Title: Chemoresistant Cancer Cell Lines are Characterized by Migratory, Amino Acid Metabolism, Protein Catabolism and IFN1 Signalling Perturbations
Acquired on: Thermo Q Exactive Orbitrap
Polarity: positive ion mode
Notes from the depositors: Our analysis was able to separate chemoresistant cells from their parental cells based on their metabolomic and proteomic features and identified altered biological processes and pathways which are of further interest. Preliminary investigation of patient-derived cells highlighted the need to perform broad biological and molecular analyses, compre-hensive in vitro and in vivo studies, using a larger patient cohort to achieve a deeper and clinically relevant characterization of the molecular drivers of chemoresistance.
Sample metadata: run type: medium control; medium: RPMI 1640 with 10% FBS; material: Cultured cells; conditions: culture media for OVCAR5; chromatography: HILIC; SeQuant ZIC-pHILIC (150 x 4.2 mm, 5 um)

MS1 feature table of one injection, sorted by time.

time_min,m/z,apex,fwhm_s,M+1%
20.13,146.9962,6.1e5,10,-
20.13,146.9607,5.6e5,9,-
20.13,89.0710,5.2e5,18,-
20.19,701.4923,7.8e5,74,-
20.31,144.9665,1.5e6,9,-
20.33,145.0014,1.9e6,9,-
20.33,147.0000,9.7e5,10,-
20.33,146.9641,7.4e5,5,-
20.37,128.9535,7.9e5,67,-
20.44,144.9632,1.5e6,14,-
20.44,144.9978,1.4e6,28,-
20.44,146.9607,6.7e5,15,-
20.44,146.9963,6.6e5,26,-
20.44,710.0781,4.9e5,7,-
20.47,147.1126,6.1e5,11,-
20.50,145.0273,6.9e5,37,-
20.54,97.9915,7.7e5,124,-
20.54,166.9802,7.7e5,101,-
20.56,146.9706,5.8e5,12,-
20.56,273.1557,5.0e5,19,-
20.65,144.9667,7.1e5,6,-
20.67,205.1548,1.6e6,13,-
20.68,104.1071,3.0e6,103,-
20.68,144.9613,1.6e6,16,-
20.79,144.9634,6.7e5,17,-
20.79,146.9706,5.0e5,7,-
20.85,162.9846,1.9e6,227,-
20.85,130.0862,4.7e5,19,-
20.87,146.9848,1.4e6,7,-
20.87,145.0066,6.6e5,12,-
20.88,147.1126,9.7e5,11,-
20.93,164.9816,1.1e6,220,-
20.97,145.0288,5.3e5,42,-
21.08,191.1390,9.3e5,12,-
21.08,144.9667,8.1e5,15,-
21.10,177.0612,7.9e5,15,-
21.13,246.1812,1.6e6,12,19
21.16,174.1238,1.2e6,10,-
21.16,134.0945,1.0e6,14,-
21.16,211.9131,5.5e5,109,-
21.17,160.1809,7.9e5,19,-
21.17,702.4963,4.8e5,12,-
21.19,133.0889,1.1e6,11,-
21.21,146.1652,1.2e6,28,-
21.24,133.1174,4.7e5,5,-
21.30,145.0011,1.0e6,5,-
21.30,147.0005,4.8e5,9,-
21.31,144.9595,7.4e5,5,-
21.33,139.0180,8.3e5,226,-
21.36,142.9481,7.9e5,31,-
21.41,146.9926,5.6e5,46,-
21.45,97.9914,7.4e5,7,-
21.47,188.1396,5.9e5,13,-
21.61,141.1136,1.5e6,97,-
21.69,144.9643,7.2e5,11,-
21.77,144.9667,4.9e5,18,-
21.78,189.1347,7.7e5,18,-
21.81,250.0523,5.9e5,22,-
21.83,191.0770,6.4e5,22,-
21.84,293.2183,2.8e6,11,16
21.86,129.1024,1.5e6,17,11
21.88,191.1028,2.8e6,14,9
21.89,155.1271,2.7e6,16,-
21.89,147.1328,7.1e5,12,-
21.91,148.1100,1.3e6,14,-
21.91,137.1035,5.6e5,15,-
21.92,147.0969,6.0e5,16,-
22.16,144.9612,5.6e5,19,-
22.55,142.9481,7.0e5,54,-
22.68,176.9617,4.9e5,52,-
22.94,175.1854,4.8e5,7,-
22.96,145.0013,7.1e5,8,-
22.97,212.1160,4.8e5,18,-
22.99,175.0561,1.2e6,8,-
23.02,175.1804,1.7e6,9,-
23.07,175.0863,2.5e6,4,-
23.08,175.0985,3.3e6,9,-
23.08,197.1008,2.8e6,32,-
23.10,212.0741,6.5e5,21,-
23.11,387.2094,1.3e6,30,-
23.11,621.3173,9.2e5,4,-
23.11,97.9915,6.7e5,148,-
23.11,87.0791,6.4e5,26,-
23.11,237.0407,4.9e5,22,-
23.13,523.3422,1.1e6,14,-
23.13,157.1086,6.1e5,18,-
23.14,350.2333,1.5e6,21,-
23.14,413.1407,5.5e5,24,-
23.14,447.2073,5.1e5,21,-
23.16,112.0869,7.5e5,33,-
23.17,371.2120,1.8e6,20,-
23.19,278.0589,4.9e5,30,-
23.21,116.0707,3.1e6,29,-
23.21,175.0937,3.0e6,13,-
23.21,411.1436,9.0e5,21,-
23.22,175.1488,2.7e6,9,-
23.22,175.0609,1.7e6,13,-
23.22,254.0920,5.5e5,17,-
23.24,175.1735,4.8e5,14,-
23.27,175.0897,3.1e6,7,8
23.28,146.9849,5.8e5,16,-
23.28,173.9520,5.3e5,13,-
23.30,175.0310,5.6e5,20,-
23.31,295.0777,6.7e5,39,-
23.33,212.1294,5.0e5,11,-
23.33,145.0031,4.8e5,19,-
23.36,144.9923,6.0e5,35,-
23.36,176.2966,5.4e5,14,-
23.36,175.2028,5.0e5,6,-
23.42,175.1485,1.8e6,6,-
23.49,175.0940,1.4e6,8,-
23.49,144.9632,4.8e5,7,-
23.49,212.0617,4.7e5,7,-
23.66,144.9941,6.6e5,96,-
23.86,144.9726,5.6e5,31,-
24.02,145.0050,4.8e5,12,-
24.03,212.0617,4.9e5,7,-
24.14,212.1289,4.9e5,10,-
24.49,97.9915,6.1e5,11,-
24.49,244.8783,5.2e5,185,-
24.85,212.1292,4.8e5,19,-
24.97,97.9915,6.5e5,30,-
24.98,212.0676,4.9e5,18,-
25.11,97.9915,5.1e5,7,-
25.11,167.1430,4.7e5,215,-
25.17,212.1287,5.6e5,11,-
25.55,121.9581,2.6e6,311,-
25.66,125.9537,1.1e6,223,-
25.71,97.9915,6.4e5,50,-
25.76,212.1285,5.9e5,15,-
25.81,212.0616,4.9e5,29,-
25.87,123.9549,1.6e6,229,-
25.87,138.9846,6.6e5,145,-
25.95,185.1537,8.0e5,223,-
25.97,203.1641,7.1e5,218,17
26.12,212.1283,5.3e5,9,-
26.35,97.9915,6.6e5,50,-
26.38,212.0873,1.8e6,11,-
26.38,220.1906,1.1e6,224,-
26.43,212.0676,4.8e5,15,-
26.57,212.0612,4.8e5,6,-
26.74,212.0621,6.0e5,10,-
26.79,212.1335,4.9e5,4,-
26.90,234.0770,1.5e6,215,13
26.98,274.9317,8.0e5,4,-
26.98,196.9543,5.9e5,5,-
27.00,209.9149,1.9e6,8,-
27.00,211.9131,1.6e6,8,-
27.00,300.8457,1.2e6,7,-
27.00,312.2167,1.1e6,7,14
27.00,104.0707,9.0e5,7,-
27.00,165.0547,8.2e5,8,-
27.00,294.2063,7.5e5,7,-
27.00,183.0654,6.6e5,8,-
27.00,302.8441,5.9e5,7,-
27.01,187.8829,2.0e6,7,-
27.01,269.9762,1.6e6,5,-
27.01,417.7746,1.2e6,9,-
27.01,156.0769,1.2e6,7,-
27.01,161.0962,9.0e5,11,17
27.01,243.1956,8.2e5,7,-
27.01,301.8298,7.5e5,7,-
27.01,389.7783,6.9e5,6,-
27.01,214.8949,5.6e5,8,-
27.01,191.9991,5.3e5,6,-
27.01,391.7763,5.1e5,6,-
27.03,210.8989,3.2e6,7,-
27.03,219.8991,2.8e6,8,-
27.03,212.8970,2.7e6,7,-
27.03,171.1129,2.7e6,30,11
27.03,221.8973,2.5e6,9,-
27.03,502.7112,2.4e6,12,12
27.03,192.8876,1.9e6,13,-
27.03,194.8859,1.8e6,13,-
27.03,189.8811,1.7e6,7,-
27.03,234.9187,1.6e6,13,-
27.03,236.9172,1.5e6,10,-
27.03,500.7130,1.0e6,7,-
27.03,325.8486,9.7e5,12,-
27.03,298.8473,9.0e5,7,-
27.03,593.6419,8.8e5,9,-
27.03,591.6438,8.5e5,18,-
27.03,257.2107,8.4e5,7,-
27.03,323.8505,7.8e5,11,-
27.03,281.8200,6.8e5,11,-
27.03,299.8313,5.9e5,7,-
27.03,89.9399,5.8e5,8,-
27.03,414.7807,5.8e5,8,-
27.03,330.2638,5.5e5,7,-
27.03,312.8279,4.8e5,8,-
27.05,310.8301,1.3e6,10,-
27.05,194.1176,1.3e6,16,-
27.05,308.8319,7.6e5,9,-
27.05,223.8955,5.9e5,7,-
27.06,349.2645,3.0e6,12,41
27.06,257.1520,1.1e6,29,-
27.06,391.9602,8.9e5,6,17
27.06,254.9386,6.5e5,7,-
27.06,399.7628,4.9e5,7,-
27.06,195.1016,4.9e5,64,-
